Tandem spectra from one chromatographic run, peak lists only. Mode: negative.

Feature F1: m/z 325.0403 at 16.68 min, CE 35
99.0789/4 115.0322/6 132.9959/28 162.9961/21 181.1005/100
223.1448/13 265.0242/13 279.2321/12 307.0690/6

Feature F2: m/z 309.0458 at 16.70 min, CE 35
114.9379/6 132.9187/100 175.0428/18 291.0827/13

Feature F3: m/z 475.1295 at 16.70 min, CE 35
133.8256/17 298.3273/13 302.2850/59 341.8651/100 360.0838/15
403.0174/41 430.1767/16 432.2263/23 434.8890/18 458.0009/60

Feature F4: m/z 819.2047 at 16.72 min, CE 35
647.3410/100 779.1435/9

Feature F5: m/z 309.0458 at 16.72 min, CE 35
114.9065/5 132.9305/100 134.0404/85 174.9983/10 176.0399/34
238.0145/4 265.9659/12 276.2132/6 292.1152/35 293.0651/7

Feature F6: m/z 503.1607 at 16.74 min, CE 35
191.0778/9 289.1948/45 327.1032/100 330.2131/7 331.2523/22
369.1433/39 486.1519/10

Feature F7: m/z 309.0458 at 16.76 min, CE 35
115.9808/8 132.9992/100 133.9744/72 174.9615/16 176.0661/13
238.0074/5 250.2725/5 265.7975/5 291.3501/6 292.0515/35

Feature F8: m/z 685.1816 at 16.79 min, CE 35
321.1129/5 343.0468/23 345.0593/8 521.1893/18 539.1919/8
581.1920/21 625.0998/14 667.1685/100

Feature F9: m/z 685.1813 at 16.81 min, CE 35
303.0730/8 321.1076/6 343.0958/27 345.0178/6 521.2372/19
539.1561/7 581.2115/18 625.2788/13 667.2952/100

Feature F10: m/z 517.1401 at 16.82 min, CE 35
326.6819/31 341.3734/41 371.1708/31 381.1737/29 382.9032/100
388.1873/48 405.9249/19 427.1876/24 429.0467/21 473.8082/67

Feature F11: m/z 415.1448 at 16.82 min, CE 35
369.2426/100

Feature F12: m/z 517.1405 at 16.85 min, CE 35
173.0956/26 174.8696/39 178.9808/55 333.1093/62 343.1439/27
382.9470/59 498.9376/100

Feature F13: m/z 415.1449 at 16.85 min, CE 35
369.2498/100

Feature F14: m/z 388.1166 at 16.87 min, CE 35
341.2280/5 342.1634/100

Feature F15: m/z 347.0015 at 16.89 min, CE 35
114.8875/4 133.0154/11 175.0604/100 191.0939/10

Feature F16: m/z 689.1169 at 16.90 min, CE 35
347.1812/100 423.1003/22 497.2773/23 523.2861/35 526.0549/18
542.0648/17 555.0818/34 556.3259/16 670.3236/30 671.4355/19

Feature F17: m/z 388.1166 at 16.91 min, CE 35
341.2140/9 342.2425/100

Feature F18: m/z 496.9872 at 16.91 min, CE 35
320.9949/11 325.2460/19 363.0120/100 392.9825/4 453.2465/8
478.9252/4

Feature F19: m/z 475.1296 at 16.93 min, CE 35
133.0252/100 208.2026/12 299.1164/26 332.9665/9 337.1218/37
339.3565/49 358.8936/20 370.8069/14 428.8207/49 457.1436/52

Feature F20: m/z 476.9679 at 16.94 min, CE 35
305.0154/100 342.9708/44

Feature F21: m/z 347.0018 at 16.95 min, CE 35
133.0122/15 174.9510/100 191.0547/7

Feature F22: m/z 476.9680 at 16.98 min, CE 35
305.0832/100 342.8874/37 458.8744/5

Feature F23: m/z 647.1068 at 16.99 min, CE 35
265.2200/30 397.2385/33 415.3331/43 514.2551/13 573.2590/18
586.3602/16 587.3498/97 605.3738/100 615.2170/90 628.7382/18

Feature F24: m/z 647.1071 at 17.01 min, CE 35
264.9837/12 305.1172/9 379.3634/17 397.2517/14 415.2489/20
555.4466/11 586.2735/14 587.2755/73 605.3511/100 615.1440/42

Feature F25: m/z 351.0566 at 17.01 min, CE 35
133.0862/8 175.0733/100 265.2580/4 291.2915/6 305.0635/12
333.1463/5

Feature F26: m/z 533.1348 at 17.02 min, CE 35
191.1300/100 307.1848/6 326.7978/4 356.9357/7 387.1061/9
399.2501/10 412.3390/7 417.1755/4

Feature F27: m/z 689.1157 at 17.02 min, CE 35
346.1164/47 347.1035/24 496.9084/40 513.0923/18 514.7004/36
517.3499/76 555.1131/100 584.8047/30 590.6127/18 670.2595/16

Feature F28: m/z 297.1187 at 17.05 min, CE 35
251.1546/100

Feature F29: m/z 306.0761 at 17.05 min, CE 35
128.0425/13 132.9247/46 133.9217/37 143.0463/8 160.0049/14
177.0674/7 179.1226/7 254.0573/94 272.0806/100 288.1048/60

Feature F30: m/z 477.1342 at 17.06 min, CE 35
305.0846/100 343.0374/47

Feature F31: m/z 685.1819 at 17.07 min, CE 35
343.0859/7 344.1130/14 346.1910/10 363.0081/6 521.4570/10
522.3199/13 582.2032/11 625.9689/17 667.2168/36 668.2637/100

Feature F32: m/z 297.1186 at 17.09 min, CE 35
251.1890/100

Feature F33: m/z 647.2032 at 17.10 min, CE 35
265.1879/13 283.1743/9 305.1208/7 379.3318/10 397.2531/9
415.3120/13 573.4752/17 587.3581/76 605.2893/100 615.2018/31

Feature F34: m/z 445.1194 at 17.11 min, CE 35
203.0043/31 268.8563/50 270.8369/36 273.0534/64 311.0273/100
341.1595/48 346.9820/85 399.0136/40 408.9715/84 426.9271/78

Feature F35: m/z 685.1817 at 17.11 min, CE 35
303.0956/6 344.1246/19 345.1224/4 521.3119/8 522.2477/7
581.2426/9 582.2439/12 626.2742/12 667.1540/30 668.2612/100

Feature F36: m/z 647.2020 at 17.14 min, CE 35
265.0433/10 305.0013/5 379.2895/8 397.1779/18 415.2778/25
529.2421/7 573.2951/7 587.3281/72 605.2403/100 615.3371/51

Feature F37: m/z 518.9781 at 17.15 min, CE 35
175.1390/13 177.0086/9 238.9964/4 305.1299/8 342.9539/100
347.0706/41 381.1037/7 385.0720/58 421.3424/6

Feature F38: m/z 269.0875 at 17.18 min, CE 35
132.9934/49 223.0068/100 225.1131/8

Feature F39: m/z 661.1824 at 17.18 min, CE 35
471.2061/66 495.1965/5 513.3023/17 567.2959/5 583.0748/5
585.3809/50 601.2382/7 619.3104/13 629.2674/100 643.3819/29

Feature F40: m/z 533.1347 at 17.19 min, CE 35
191.0762/100 233.0092/16 249.0617/9 357.0475/5 360.9511/5
417.0627/8 444.9624/9 473.8163/11 489.3987/9 514.9480/4

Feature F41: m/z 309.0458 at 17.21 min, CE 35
114.9776/5 132.8940/100 175.0046/16 291.1296/8

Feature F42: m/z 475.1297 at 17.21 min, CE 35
134.0403/10 293.1799/17 306.1474/15 342.3042/39 372.2366/27
389.2684/100 432.2063/40 456.3274/15 457.1488/51 457.9652/49

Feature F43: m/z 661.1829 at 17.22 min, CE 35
453.2394/13 471.3299/74 495.3542/7 513.2542/23 567.2079/20
585.3195/49 601.4492/8 619.2554/15 629.2707/100 643.2064/20

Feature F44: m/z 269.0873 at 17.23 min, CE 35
132.9002/49 148.9921/6 201.0907/4 223.0234/100 225.1276/16

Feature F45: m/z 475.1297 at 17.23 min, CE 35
304.9820/100 343.0287/68

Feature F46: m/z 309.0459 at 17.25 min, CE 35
115.0101/6 132.9395/100 175.0400/19 291.0948/10

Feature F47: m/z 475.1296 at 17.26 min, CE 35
133.9164/45 226.0756/29 299.1252/33 304.3567/46 342.1577/40
347.3079/27 378.0275/100 389.1116/39 429.9426/38 432.0345/39

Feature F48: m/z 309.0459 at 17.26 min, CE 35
128.0303/13 133.0124/100 134.0192/73 175.0367/16 175.9979/15
222.9512/7 238.1640/6 262.8920/12 265.9548/19 292.1094/17

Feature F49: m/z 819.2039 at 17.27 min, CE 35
477.1504/9 645.2756/11 647.2919/100 685.1100/11 709.9164/7

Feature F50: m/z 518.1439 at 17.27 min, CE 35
174.8971/50 176.1516/70 296.1308/81 344.3275/100 383.9598/86
428.2136/50 444.4856/52 473.9356/83 482.3073/70 500.0358/65

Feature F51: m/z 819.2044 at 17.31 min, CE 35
477.3409/4 642.7551/4 645.2100/11 647.3660/100

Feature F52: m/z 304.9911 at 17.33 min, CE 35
114.9175/7 132.9522/100

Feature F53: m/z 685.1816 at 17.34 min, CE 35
303.2268/4 321.1612/5 343.0162/11 345.1336/6 363.0845/5
521.2788/22 539.1928/6 581.2953/23 625.2775/14 667.1846/100

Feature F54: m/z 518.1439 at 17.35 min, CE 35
175.1180/98 175.8592/56 290.9570/72 319.3547/22 345.1808/18
384.1345/65 403.4114/100 462.4131/13

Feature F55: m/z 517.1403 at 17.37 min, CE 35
175.0090/100 319.2333/11 341.2202/20 383.1674/51 393.3237/26
401.1540/12 443.2151/27 456.8016/21 470.9799/25 486.9114/11

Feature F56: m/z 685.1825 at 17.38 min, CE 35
302.9913/7 321.1945/7 343.0504/12 345.2502/5 521.2996/18
539.2347/6 581.2764/19 625.2655/15 667.2050/100

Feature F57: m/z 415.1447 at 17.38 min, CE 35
369.1559/100

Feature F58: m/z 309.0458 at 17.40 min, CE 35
116.0239/5 128.0806/49 133.0218/100 133.9787/64 135.0492/4
174.8872/7 176.0920/12 253.1015/8 265.7770/5 292.0065/35

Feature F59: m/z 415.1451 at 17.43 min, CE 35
369.2256/100

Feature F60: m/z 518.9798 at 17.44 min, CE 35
296.9067/8 305.1171/13 339.1863/9 343.1267/100 345.0201/9
346.4058/11 347.1476/40 356.9032/15 385.0196/55 421.2550/12

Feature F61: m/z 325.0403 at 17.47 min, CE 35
98.9780/6 133.0546/8 163.0235/11 175.0558/7 181.0416/100
223.0711/35 265.0254/7 279.0900/5 281.0261/5 307.1177/12

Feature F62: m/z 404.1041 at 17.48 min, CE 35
200.1533/17 207.9527/17 300.2236/16 306.2805/20 330.1237/50
342.0809/25 344.0677/100 358.2697/26 385.1980/19 386.0814/18

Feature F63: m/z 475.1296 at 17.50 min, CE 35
132.9982/100 297.3036/40 299.0503/48 303.0095/40 317.3295/39
341.2548/61 371.1242/27 385.4422/59 429.2150/52 457.0277/47

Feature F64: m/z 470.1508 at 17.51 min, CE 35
341.1459/100 366.0254/9 383.2280/7 384.1625/10 386.2343/5
408.3163/4 410.2258/5 440.0772/6

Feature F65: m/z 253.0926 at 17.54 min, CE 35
207.1326/100 235.1271/7

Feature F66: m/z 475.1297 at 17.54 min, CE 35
133.0721/56 260.8334/31 269.0731/28 299.2151/82 303.0796/100
306.0582/27 371.0587/52 385.3092/38 429.1851/41 456.4869/28

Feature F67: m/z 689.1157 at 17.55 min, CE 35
324.9212/32 345.0934/14 347.1855/27 404.9955/30 451.0082/14
513.4017/19 516.5889/39 543.5757/28 554.9857/100 670.1154/95

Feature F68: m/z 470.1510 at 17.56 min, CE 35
341.2644/100 383.0355/4 424.3310/8 438.4231/4 446.8373/4
451.8569/5

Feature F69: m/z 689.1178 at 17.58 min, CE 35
254.8817/23 304.3140/39 322.9168/21 346.3610/18 347.1041/100
400.8600/21 512.7984/33 513.4600/42 592.7723/29 670.2812/51

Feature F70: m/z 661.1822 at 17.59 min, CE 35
471.1964/31 472.2973/36 496.1767/11 513.2974/10 585.1341/13
586.3680/26 620.2373/13 629.3943/32 630.4086/100 644.2370/19

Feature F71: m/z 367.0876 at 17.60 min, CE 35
175.0140/100 191.0597/14 235.0331/5 269.0625/9 306.7608/15
321.2380/54 323.3046/4 349.1649/36

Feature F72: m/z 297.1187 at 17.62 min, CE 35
251.1428/100 253.0515/5

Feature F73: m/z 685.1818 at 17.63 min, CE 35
344.0671/10 521.3159/17 522.2065/22 539.1733/11 581.2039/13
582.2612/28 625.4405/15 626.2429/12 667.1173/38 668.1902/100

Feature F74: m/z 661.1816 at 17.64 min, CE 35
453.8867/18 471.1980/25 472.2498/62 585.3957/16 586.2078/39
620.3430/22 629.3238/28 630.3485/100 643.8161/28 644.5531/27

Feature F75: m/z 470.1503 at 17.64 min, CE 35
341.1486/62 342.2854/6 386.4604/6 387.1500/42 425.0809/100

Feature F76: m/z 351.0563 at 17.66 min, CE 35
174.9770/100

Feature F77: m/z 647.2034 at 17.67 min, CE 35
265.1200/13 283.1697/8 305.1129/10 397.2740/33 415.3698/24
529.3278/8 573.5331/8 587.3541/100 605.3080/78 615.2595/69

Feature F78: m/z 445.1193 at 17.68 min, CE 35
268.9875/100 270.9238/35 311.0331/40 314.9087/25 341.2302/97
347.0264/45 369.1807/98 397.8719/28 399.0088/88 401.1864/84

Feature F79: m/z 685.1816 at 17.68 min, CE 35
303.2136/7 343.2032/8 344.2259/6 521.2273/6 581.2724/14
582.2645/14 625.3431/10 626.3464/19 667.2451/47 668.2395/100

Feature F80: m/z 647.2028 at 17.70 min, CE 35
265.1601/21 283.1715/13 305.1890/10 397.3663/12 415.2213/22
555.4626/16 586.7856/12 587.4521/100 605.3159/93 615.2413/48

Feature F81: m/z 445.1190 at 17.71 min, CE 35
149.1147/15 269.0197/57 272.9411/28 279.1228/15 283.1730/27
341.1128/100 347.0812/44 371.0567/13 399.0711/51 427.0476/26

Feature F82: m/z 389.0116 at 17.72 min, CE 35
174.9403/100 341.1688/13 342.2218/75 343.2271/48

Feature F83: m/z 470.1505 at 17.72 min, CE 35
295.0661/4 341.1054/63 342.2769/7 387.0677/18 425.0301/100

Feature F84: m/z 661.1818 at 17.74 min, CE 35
411.2299/7 453.2879/9 471.3084/86 513.2087/23 567.1954/9
585.2772/50 601.3033/13 619.2735/13 629.2200/100 643.3104/38

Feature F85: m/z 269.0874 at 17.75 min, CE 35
132.9790/39 149.0967/9 181.1269/4 223.1219/100 224.2434/4
225.1603/17

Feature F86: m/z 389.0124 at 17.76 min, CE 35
174.9444/100 341.0749/8 342.1540/79 343.2697/44

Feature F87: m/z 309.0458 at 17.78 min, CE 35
129.0294/9 133.0231/100 174.9972/15 291.0548/5

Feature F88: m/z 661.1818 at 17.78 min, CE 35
453.2593/12 471.3396/62 495.3206/10 513.3218/16 567.3803/13
585.3438/41 601.2410/12 619.2668/8 629.2555/100 643.3482/26

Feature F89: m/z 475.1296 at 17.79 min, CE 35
270.0369/57 300.1538/52 334.1167/56 341.2955/100 342.3320/59
378.3524/69 389.2781/60 432.0210/53 440.2413/86 458.3981/90

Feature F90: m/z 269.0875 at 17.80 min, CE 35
132.9936/41 223.1432/100 225.1394/21

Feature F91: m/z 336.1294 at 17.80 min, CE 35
129.0649/58 153.0819/6 174.0837/11 175.1163/7 217.0744/13
253.2590/6 277.1399/73 291.1906/28 293.2087/14 319.2171/100

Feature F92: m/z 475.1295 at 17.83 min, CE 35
270.1441/20 298.1911/22 300.0892/100 302.0032/32 346.2189/71
347.1920/84 378.4553/27 417.1024/33 431.7667/21 458.3607/22

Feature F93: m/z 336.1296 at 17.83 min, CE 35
115.0909/5 128.9612/85 161.1528/6 175.0291/10 217.0551/7
237.0898/5 277.2868/26 291.0294/33 297.1467/5 319.2322/100

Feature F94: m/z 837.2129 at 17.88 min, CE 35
335.1611/19 701.4728/41 703.3167/29 747.0073/47 792.3067/100

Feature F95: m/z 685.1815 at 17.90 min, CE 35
303.1354/6 321.1091/6 345.1039/8 521.2739/21 539.1004/6
581.2593/18 625.2785/18 667.1417/100

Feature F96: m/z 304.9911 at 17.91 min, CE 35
114.9858/7 132.9270/100

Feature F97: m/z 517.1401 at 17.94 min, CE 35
175.0103/100 304.3650/9 318.9608/9 370.9893/5 425.1344/22
455.4603/28 456.9832/12 470.5295/8 471.3643/10 499.1829/18

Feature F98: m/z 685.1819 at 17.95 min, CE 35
303.0905/6 321.0800/7 342.9832/7 345.0831/7 521.2632/23
539.2579/10 581.2496/18 625.2789/17 667.1645/100

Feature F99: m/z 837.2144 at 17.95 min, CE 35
359.0106/14 485.1400/100 635.3890/85 645.3237/82 661.2847/84
701.4298/97 703.2565/18 707.0217/40 709.0611/63 739.3123/20

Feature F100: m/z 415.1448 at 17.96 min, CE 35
369.1612/100 397.0462/5

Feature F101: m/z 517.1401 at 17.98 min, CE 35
174.9365/100 279.9681/30 333.0145/53 337.2136/23 421.3445/25
455.3791/34 457.2720/21 474.9008/19 479.3791/35 499.1404/16

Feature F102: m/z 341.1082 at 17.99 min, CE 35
100.8797/9 112.9304/10 118.8631/11 131.0384/5 142.9673/15
160.8906/17 173.1235/7 178.9953/100 295.2715/14 323.1980/5

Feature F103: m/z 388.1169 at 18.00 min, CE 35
341.1804/9 342.2549/100

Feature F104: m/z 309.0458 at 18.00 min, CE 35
115.9307/6 128.0050/19 129.0198/8 130.0025/5 132.9856/100
133.9943/47 175.0122/12 176.0247/11

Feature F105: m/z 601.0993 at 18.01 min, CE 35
174.9458/100 258.1301/69 259.0083/69 409.0747/28 424.9999/22
515.1187/35 555.0797/99 567.4979/24 580.5392/61 582.8084/20

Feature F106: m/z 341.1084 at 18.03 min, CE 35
100.9373/10 112.9435/17 118.9849/21 125.0884/8 130.9008/9
142.8617/17 160.9910/34 179.0089/100 295.0900/29 323.1698/6

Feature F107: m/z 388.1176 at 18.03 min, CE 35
341.1973/8 342.2549/100

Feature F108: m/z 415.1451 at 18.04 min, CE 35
280.9244/4 369.1709/100 397.1607/5

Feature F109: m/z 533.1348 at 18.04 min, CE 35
191.0223/100 270.7010/17 357.2642/8 399.0628/7 405.0901/9
409.0156/11 421.3353/9 463.2759/8 496.9673/7 514.9474/11

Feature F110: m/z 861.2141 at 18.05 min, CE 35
499.3291/41 505.2170/34 645.6882/12 647.3226/100 669.3553/23
685.4058/73 715.4421/34 726.8458/90 816.7193/14

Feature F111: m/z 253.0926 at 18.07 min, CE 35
207.1700/100

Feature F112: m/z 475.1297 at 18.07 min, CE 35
298.9284/63 341.1798/63 343.0247/70 358.9848/37 385.1894/70
413.4856/56 428.8745/100 431.1952/34 445.4305/34 457.1882/39

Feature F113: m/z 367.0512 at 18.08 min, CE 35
175.0433/100 195.0659/5 245.2433/5 306.9541/23 321.1508/7
323.1589/8 339.0229/8 349.0262/35

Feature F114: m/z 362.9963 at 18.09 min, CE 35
132.9446/5 191.0796/100 303.0566/65 317.0996/4 345.0211/10

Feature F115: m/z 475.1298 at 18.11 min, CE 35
133.0090/47 193.0379/39 332.9097/20 341.2612/33 345.3092/22
371.1119/22 385.1496/28 429.2219/45 457.1102/100 458.0130/33

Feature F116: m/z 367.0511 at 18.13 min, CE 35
114.9034/9 128.9396/23 175.0470/100 195.2054/9 199.1302/21
260.8999/15 293.1306/11 306.9760/31 320.7799/28 349.0310/42

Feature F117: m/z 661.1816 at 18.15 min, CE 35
471.2057/63 472.2966/40 513.2249/18 585.3150/30 586.3925/32
602.3154/15 629.2877/87 630.2709/100 643.3066/25 644.3597/23

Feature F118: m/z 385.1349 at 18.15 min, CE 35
175.0509/23 339.1559/100

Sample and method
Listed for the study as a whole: Petroselinum crispum, blank sample
Acquired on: LTQ-FT (Thermo Fisher Scientific)
Sample: organism: Petroselinum crispum; treatment: cultivation shelf grown; tissue: shoot; cultivar: Paramount
Project: LC-MS analysis of parsley
